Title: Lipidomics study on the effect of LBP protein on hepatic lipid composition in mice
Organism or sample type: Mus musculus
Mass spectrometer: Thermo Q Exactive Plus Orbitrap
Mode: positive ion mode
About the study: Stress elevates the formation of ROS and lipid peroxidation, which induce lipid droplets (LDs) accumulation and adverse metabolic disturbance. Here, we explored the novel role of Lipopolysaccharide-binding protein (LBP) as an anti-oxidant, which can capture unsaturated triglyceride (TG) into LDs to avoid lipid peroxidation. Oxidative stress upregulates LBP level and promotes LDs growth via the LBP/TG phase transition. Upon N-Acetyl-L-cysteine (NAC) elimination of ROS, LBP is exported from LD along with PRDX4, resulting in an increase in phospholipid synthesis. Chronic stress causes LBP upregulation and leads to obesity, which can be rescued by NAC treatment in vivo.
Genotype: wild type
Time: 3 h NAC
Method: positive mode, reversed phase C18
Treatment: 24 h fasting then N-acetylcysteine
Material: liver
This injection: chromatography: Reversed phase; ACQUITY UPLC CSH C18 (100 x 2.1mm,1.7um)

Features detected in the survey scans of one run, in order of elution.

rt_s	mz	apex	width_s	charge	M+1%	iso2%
1050	744.554	1.4e6	5	-	-	-
1050	218.693	1.4e6	5	-	-	-
1050	972.803	1.4e6	5	1	63	-
1050	643.603	1.4e6	3	-	-	-
1050	815.698	1.4e6	11	-	-	-
1050	816.705	1.4e6	8	-	-	-
1050	978.845	1.3e6	5	-	-	-
1050	218.189	1.3e6	5	-	-	-
1050	968.769	1.3e6	7	-	-	-
1050	600.507	1.2e6	37	-	-	-
1050	627.534	1.2e6	5	-	-	-
1050	855.739	1.2e6	40	-	-	-
1050	814.688	1.0e6	8	-	-	-
1050	929.753	9.6e5	8	-	-	-
1050	1004.861	9.5e5	11	-	-	-
1050	931.770	9.4e5	10	-	-	-
1050	975.819	9.3e5	10	-	-	-
1050	859.757	9.0e5	12	-	-	-
1050	660.555	8.9e5	14	-	-	-
1050	908.773	8.8e5	8	-	-	-
1050	218.440	8.6e5	7	-	-	-
1050	901.722	7.8e5	25	-	-	-
1050	1093.952	7.5e5	10	1	96	-
1051	565.554	1.4e7	5	1	35	-
1051	1098.942	4.1e6	12	1	80	34
1051	617.586	4.0e6	6	1	41	-
1051	619.601	2.7e6	6	1	41	-
1051	1110.977	2.4e6	11	1	83	-
1051	974.951	2.0e6	6	1	61	-
1051	1000.969	1.7e6	5	1	69	-
1051	873.821	1.3e6	6	-	-	-
1051	899.837	1.2e6	5	-	-	-
1053	1131.024	9.0e6	7	1	87	39
1053	1157.041	7.1e6	7	1	79	43
1053	1105.009	5.4e6	6	1	70	31
1053	1011.912	4.2e6	16	-	-	-
1053	593.585	3.6e6	6	1	48	-
1053	1018.917	2.0e6	6	1	70	-
1053	999.911	1.6e6	8	-	-	-
1053	1169.038	1.5e6	10	-	-	-
1053	846.824	1.2e6	6	-	-	-
1053	895.806	1.2e6	8	1	70	-
1053	1135.980	1.0e6	5	-	-	-
1054	1065.919	5.0e6	7	1	85	38
1054	992.901	4.1e6	6	1	76	-
1054	1183.048	3.3e6	11	1	87	-
1054	887.838	2.4e6	4	-	-	-
1054	1279.178	1.9e6	8	1	104	60
1054	1209.065	8.9e5	14	1	73	-
1054	1263.157	8.5e5	12	-	-	-
1054	1215.117	8.5e5	7	-	-	-
1055	1012.924	7.5e6	9	1	70	38
1055	1032.988	4.3e6	6	1	70	32
1055	1006.973	3.0e6	5	1	62	-
1055	1059.001	1.4e6	7	-	-	-
1055	1044.989	1.3e6	8	1	70	-
1055	1113.017	1.1e6	4	-	-	-
1055	1117.082	1.0e6	5	1	87	-
1055	1071.001	9.5e5	8	1	96	-
1056	834.826	4.8e6	9	1	46	-
1056	1125.044	1.4e6	6	-	-	-
1056	607.566	1.3e6	4	-	-	-
1056	1021.935	8.7e5	8	-	-	-
1058	994.914	3.6e6	13	1	79	-
1058	852.837	2.4e6	5	1	57	-
1058	930.884	1.7e6	5	1	68	-
1058	992.955	1.5e6	5	-	-	-
1059	1097.015	6.6e6	5	1	81	-
1059	968.900	6.5e6	13	1	69	-
1059	429.372	1.8e6	42	1	38	-
1059	1089.014	1.6e6	6	1	86	-
1059	892.824	1.2e6	5	1	70	-
1059	1115.028	1.0e6	8	1	90	-
1059	1477.235	8.9e5	6	1	102	-
1059	1503.252	8.6e5	13	1	101	-
1060	1127.061	1.2e7	5	1	81	40
1060	860.841	2.1e6	6	1	59	-
1060	886.857	8.5e5	9	-	-	-
1061	789.653	1.3e6	6	1	50	-
1061	808.811	1.2e6	5	-	-	-
1061	1136.017	8.2e5	5	-	-	-
1061	1069.892	7.8e5	6	-	-	-
1063	970.915	8.1e6	9	1	63	-
1063	974.907	5.2e6	6	1	56	24
1063	1159.055	4.0e6	6	1	59	23
1063	1047.907	3.4e6	8	1	84	39
1063	1167.042	3.1e6	9	1	77	37
1063	1133.041	2.9e6	5	1	89	-
1063	1175.044	2.7e6	4	1	63	-
1063	1149.028	2.7e6	6	1	81	-
1063	645.617	2.5e6	10	1	41	-
1063	1000.924	2.5e6	8	1	83	-
1063	1073.925	1.6e6	5	1	101	-
1063	1094.966	1.2e6	8	-	-	-
1063	1505.264	1.1e6	13	1	114	-
1063	1186.073	1.1e6	8	1	52	-
1063	897.822	1.0e6	6	-	-	-
1063	923.838	9.2e5	5	-	-	-
1063	901.854	8.5e5	9	-	-	-
1064	593.586	9.4e6	5	1	39	-
1064	619.602	7.0e6	6	1	42	28
1064	976.967	1.9e6	5	1	67	-
1064	1116.969	1.7e6	8	1	75	93
1064	647.633	1.6e6	8	-	-	-
1064	421.346	1.5e6	6	-	-	-
1064	285.220	1.4e6	17	-	-	-
1064	1002.982	1.3e6	6	1	71	-
1064	1061.019	1.0e6	11	1	86	-
1064	1141.044	8.8e5	13	1	79	-
1065	1020.931	1.2e6	13	-	-	-
1065	848.843	8.5e5	6	-	-	-
1066	269.226	8.1e6	23	1	26	-
1066	1014.941	4.6e6	8	1	98	-
1066	996.932	2.7e6	9	1	68	-
1066	1347.241	2.2e6	8	1	84	48
1066	1040.957	1.4e6	6	1	98	48
1066	1035.000	1.0e6	6	-	-	-
1068	963.913	1.2e7	6	1	37	-
1068	1053.939	5.5e6	5	1	38	-
1068	1078.951	2.4e6	6	1	59	-
1068	1035.911	1.7e6	4	-	-	-
1068	921.858	1.0e6	5	-	-	-
1068	1480.259	9.8e5	13	1	68	-
1068	1470.021	9.4e5	53	-	-	-
1068	1022.947	9.1e5	8	-	-	-
1068	1017.957	8.4e5	5	-	-	-
1068	1143.061	8.3e5	8	1	64	-
1069	862.857	5.1e6	5	1	58	-
1069	655.545	4.8e6	9	1	56	13
1069	1091.030	3.4e6	5	1	77	-
1069	1117.046	2.1e6	5	1	71	-
1069	937.896	2.0e6	5	-	-	-
1069	932.902	1.6e6	10	1	75	-
1070	922.857	3.6e6	4	1	64	23
1070	1193.107	2.4e6	4	1	110	-
1070	1507.280	1.0e6	14	1	57	-
1071	953.830	3.9e6	6	1	73	-
1071	817.683	1.3e6	9	1	52	-
1071	998.944	9.6e5	18	-	-	-
1071	888.873	9.5e5	10	-	-	-
1073	535.429	1.4e7	5	1	43	-
1073	1177.059	4.6e6	8	1	78	-
1073	1165.076	4.3e6	5	1	99	-
1073	1075.940	4.1e6	5	1	89	-
1073	399.304	2.3e6	8	1	34	-
1073	673.648	1.3e6	4	-	-	-
1073	1002.940	1.0e6	5	-	-	-
1074	946.918	1.0e7	6	1	71	-
1074	1123.013	6.7e6	6	1	73	-
1074	1071.907	5.3e6	6	1	78	35
1074	972.931	4.6e6	8	1	60	-
1074	266.734	4.3e6	5	2	29	-
1074	266.985	3.5e6	5	-	-	-
1074	1108.997	3.3e6	9	1	64	-
1074	647.633	2.7e6	6	1	53	-
1074	301.225	2.1e6	11	-	-	-
1074	1119.986	1.9e6	9	1	108	-
1074	405.351	1.8e6	5	-	-	-
1074	266.743	1.8e6	6	-	-	-
1074	1107.980	1.5e6	11	-	-	-
1074	615.513	1.5e6	5	-	-	-
1074	359.272	1.4e6	5	-	-	-
1074	1004.994	1.3e6	5	-	-	-
1074	976.924	1.2e6	8	1	71	-
1074	603.511	9.3e5	4	1	58	-
1074	1321.097	7.7e5	9	-	-	-
1075	894.883	8.6e6	5	1	73	-
1075	621.617	3.2e6	6	1	49	-
1075	335.272	1.4e6	9	1	36	-
1077	537.445	5.3e6	12	1	46	-
1077	285.257	4.2e6	5	-	-	-
1077	1150.032	3.6e6	6	-	-	-
1077	444.374	3.1e6	4	-	-	-
1077	1047.909	2.3e6	6	1	83	-
1077	796.694	1.5e6	9	-	-	-
1077	215.179	8.4e5	4	-	-	-
1078	1016.957	2.6e6	5	-	-	-
1078	1042.972	1.8e6	5	-	-	-
1078	301.229	1.4e6	5	-	-	-
1078	1119.061	1.1e6	6	1	75	-
1078	1297.101	1.1e6	5	1	97	-
1078	1385.247	1.1e6	9	1	93	-
1078	1106.982	9.7e5	8	-	-	-
1079	1080.967	1.2e7	5	1	75	30
1079	990.940	3.9e6	8	1	63	-
1079	1063.941	2.2e6	4	-	-	-
1079	1271.086	1.7e6	6	-	-	-
1079	1145.018	9.4e5	8	1	95	-
1081	890.888	2.3e6	5	1	66	-
1081	1191.097	1.5e6	6	1	107	-
1081	908.899	1.3e6	5	-	-	-
1082	928.829	1.5e7	5	1	59	-
1082	786.599	1.5e7	5	1	49	-
1082	844.738	1.3e7	5	1	58	-
1082	806.568	1.1e7	5	1	47	-
1082	944.769	1.1e7	5	1	67	-
1082	950.814	1.0e7	5	1	59	-
1082	760.582	1.0e7	5	-	-	-
1082	956.862	9.4e6	5	1	65	-
1082	930.844	8.5e6	5	1	52	-
1082	868.739	7.8e6	5	1	62	-
1082	636.556	7.8e6	5	1	40	-
1082	768.552	7.2e6	5	1	47	-
1082	634.540	7.1e6	5	1	36	-
1082	764.521	6.9e6	5	1	46	-
1082	820.738	6.7e6	5	-	-	-
1082	918.753	6.4e6	5	1	54	-
1082	959.881	5.9e6	5	-	-	-
1082	944.861	5.9e6	5	1	76	-
1082	942.847	5.8e6	5	1	67	-
1082	610.540	5.7e6	5	1	49	22
1082	575.502	5.5e6	5	1	36	-
1082	601.519	4.6e6	5	1	41	-
1082	904.754	4.6e6	12	1	65	-
1082	888.799	4.5e6	5	1	57	-
1082	982.877	4.5e6	5	1	74	-
1082	886.785	4.3e6	5	1	64	-
1082	860.769	4.2e6	5	1	55	-
1082	862.785	3.9e6	6	1	56	-
1082	984.892	3.7e6	6	1	60	-
1082	818.721	3.7e6	6	-	-	-
1082	1261.170	3.6e6	6	1	94	-
1082	822.752	3.4e6	5	1	49	-
1082	980.860	3.3e6	5	1	78	-
1082	858.754	3.3e6	5	-	-	-
1082	599.503	3.2e6	5	1	42	-
1082	792.552	3.2e6	5	1	56	-
1082	523.450	3.2e6	5	-	-	-
1082	842.722	3.1e6	5	1	54	-
1082	968.861	3.1e6	5	1	67	-
1082	892.736	3.1e6	6	-	-	-
1082	638.571	3.0e6	5	1	36	-
1082	970.876	2.9e6	5	1	59	-
1082	903.744	2.8e6	7	-	-	-
1082	815.698	2.8e6	8	-	-	-
1082	970.784	2.7e6	5	-	-	-
1082	974.813	2.7e6	6	-	-	-
1082	972.800	2.7e6	7	1	63	-
1082	976.831	2.6e6	7	-	-	-
1082	766.535	2.6e6	6	-	-	-
1082	955.849	2.5e6	5	-	-	-
1082	218.692	2.5e6	6	-	-	-
1082	816.705	2.5e6	7	-	-	-
1082	740.522	2.4e6	6	-	-	-
1082	541.460	2.4e6	7	-	-	-
1082	890.815	2.4e6	11	-	-	-
1082	916.830	2.2e6	6	1	66	-
1082	978.844	2.2e6	6	1	50	-
1082	662.572	2.2e6	5	-	-	-
1082	218.189	2.2e6	8	-	-	-
1082	966.847	2.1e6	5	1	69	-
1082	914.815	2.1e6	5	1	71	-
1082	658.540	2.0e6	5	-	-	-
1082	664.457	1.8e6	6	-	-	-
1082	627.534	1.7e6	7	-	-	-
1082	880.744	1.6e6	7	-	-	-
1082	940.833	1.4e6	6	1	93	-
1082	285.220	1.4e6	6	-	-	-
1082	648.631	1.4e6	6	-	-	-
1082	885.775	1.4e6	6	-	-	-
1082	539.447	1.4e6	20	1	47	-
1082	337.273	1.3e6	5	-	-	-
1082	218.944	1.3e6	10	-	-	-
1082	218.699	1.3e6	9	-	-	-
1082	1006.878	1.2e6	6	-	-	-
1082	218.195	1.2e6	5	-	-	-
1082	660.555	1.2e6	7	-	-	-
1082	856.743	1.2e6	6	-	-	-
1082	686.571	1.1e6	7	-	-	-
1082	1008.893	1.0e6	6	-	-	-
1082	751.561	9.3e5	12	-	-	-
1082	853.726	9.0e5	7	-	-	-
1082	901.724	8.3e5	12	-	-	-
1082	911.792	8.2e5	5	-	-	-
1082	555.440	8.1e5	5	-	-	-
1082	283.205	7.7e5	11	-	-	-
1082	1084.011	1.7e6	4	-	-	-
1082	1056.989	1.4e6	6	1	66	-
1082	286.260	1.0e6	11	-	-	-
1084	1149.029	1.5e7	4	1	88	-
1084	1038.920	7.1e6	6	1	79	-
1084	1135.014	5.5e6	6	1	84	-
1084	1120.998	5.2e6	5	1	87	-
1084	974.947	3.8e6	8	1	62	-
1084	819.696	2.1e6	7	1	43	-
1084	1116.968	1.8e6	6	1	77	-
1085	1077.956	1.1e7	5	1	91	44
1085	1175.045	9.7e6	5	1	91	79
1085	1123.013	9.2e6	4	1	77	35
1085	1165.059	6.6e6	5	1	75	32
1085	948.933	5.1e6	4	1	74	-
1085	1161.030	4.0e6	4	1	88	-
1085	1233.139	3.1e6	4	1	102	-
1085	1246.159	2.9e6	4	1	91	-
1085	1147.030	2.3e6	5	1	68	-
1085	316.042	1.9e6	4	-	-	-
1086	922.914	3.9e6	5	1	70	-
1086	1075.941	2.3e6	6	1	103	-
1086	1299.118	1.6e6	8	1	118	-
1086	1273.100	1.1e6	9	1	113	-
1088	1098.023	6.1e6	4	1	38	-
1088	1140.040	3.6e6	5	-	-	-
1088	1072.011	2.9e6	5	-	-	-
1088	1071.008	2.2e6	5	-	-	-
1088	266.743	1.6e6	6	-	-	-
1088	361.288	1.5e6	5	-	-	-
1088	321.257	1.3e6	6	-	-	-
1088	359.272	1.2e6	6	-	-	-
1088	603.513	1.2e6	12	-	-	-
1089	1173.047	1.4e6	12	1	73	-
1090	1199.065	1.2e6	4	-	-	-
1091	1111.036	7.1e6	4	1	68	-
1091	301.231	1.4e6	15	-	-	-
1092	1329.232	3.7e6	4	1	96	-
1092	1085.020	3.4e6	5	-	-	-
1092	913.801	8.5e5	9	-	-	-
1094	1177.060	1.1e7	5	1	86	-
1094	1163.044	4.1e6	6	1	95	-
1094	1118.981	2.7e6	6	1	89	-
1094	1075.941	1.8e6	6	-	-	-
1095	1123.013	1.1e7	6	1	78	-
1095	266.734	6.0e6	5	2	30	-
1095	266.985	4.6e6	5	-	-	-
1095	1108.996	2.9e6	15	1	94	-
1095	266.743	2.2e6	5	2	27	-
1095	287.757	2.0e6	5	-	-	-
1095	266.994	1.7e6	4	-	-	-
1095	288.008	1.7e6	5	-	-	-
1095	405.351	1.4e6	7	-	-	-
1096	1314.220	1.8e6	4	-	-	-
1096	1073.018	1.8e6	9	1	65	-
1096	332.807	1.3e6	4	-	-	-
1097	1099.036	1.1e7	5	1	72	30
1097	1077.955	5.4e6	5	1	85	-
1097	821.712	2.6e6	5	1	59	-
1097	1202.084	9.7e5	10	1	83	-
1099	1168.070	1.1e6	14	-	-	-
1100	1080.967	1.5e7	6	1	78	33
1100	1087.035	1.4e6	5	1	108	34
1101	1113.051	3.3e6	5	1	98	32
1101	1141.075	1.7e6	5	-	-	-
1102	1120.998	4.5e6	6	1	87	-
1102	1205.099	1.7e6	8	1	82	-
1102	1192.086	7.7e5	10	-	-	-
1104	1165.062	1.0e7	5	1	89	39
1104	273.742	1.0e6	6	-	-	-
1104	273.993	7.7e5	9	-	-	-
1105	1153.085	1.1e7	4	1	84	34
1105	1127.066	9.8e6	5	1	84	33
1105	1101.050	4.1e6	5	1	79	36
1106	217.107	9.8e5	155	-	-	-
1109	1141.081	2.2e6	5	1	71	-
1109	1167.098	2.1e6	5	1	73	-
1109	1193.107	9.5e5	13	-	-	-
1113	1155.098	5.0e6	5	1	77	39
1113	1181.114	4.9e6	4	1	105	-
1113	1123.013	3.4e6	5	-	-	-
1113	1129.081	3.0e6	8	1	69	-
1113	1321.173	2.6e6	11	1	100	50
1113	1347.188	1.4e6	14	1	101	62
1113	1194.114	1.1e6	9	-	-	-
1114	1467.372	5.3e6	5	1	128	73
1114	1207.124	2.6e6	6	1	107	-
1115	760.582	1.5e7	5	1	42	-
1115	958.877	1.2e7	5	1	58	-
1115	868.740	1.2e7	6	1	53	-
1115	956.862	1.1e7	5	1	58	-
1115	820.737	1.0e7	5	1	56	-
1115	918.751	9.7e6	6	1	60	-
1115	930.844	9.2e6	5	1	61	-
1115	904.755	9.1e6	9	1	72	-
1115	636.556	9.0e6	5	1	43	-
1115	575.502	8.7e6	5	1	42	-
1115	634.540	8.4e6	5	1	37	-
1115	768.552	7.8e6	6	1	46	-
1115	942.847	7.6e6	5	1	66	-
1115	601.519	7.3e6	6	1	42	-
1115	944.860	7.2e6	5	1	64	-
1115	764.522	7.0e6	5	1	48	-
1115	834.600	7.0e6	6	-	-	-
1115	663.454	6.6e6	5	1	42	9
1115	610.540	6.1e6	5	1	39	-
1115	577.518	6.0e6	9	1	43	-
1115	860.770	5.9e6	6	1	50	-
1115	888.800	5.9e6	6	1	63	-
1115	599.503	5.8e6	5	1	40	-
1115	982.877	5.7e6	5	1	66	-
1115	822.752	5.4e6	5	1	44	-
1115	886.783	5.3e6	5	1	72	-
1115	903.744	5.1e6	5	-	-	-
1115	984.892	5.1e6	5	1	50	-
1115	946.876	4.9e6	147	-	-	-
1115	842.722	4.9e6	6	1	61	-
1115	862.786	4.9e6	5	1	60	-
1115	892.737	4.6e6	6	1	53	-
1115	954.844	4.6e6	6	1	66	-
1115	523.450	4.5e6	6	1	41	-
1115	968.861	4.5e6	6	1	67	-
1115	792.552	4.4e6	5	1	43	-
1115	818.722	4.4e6	6	1	48	-
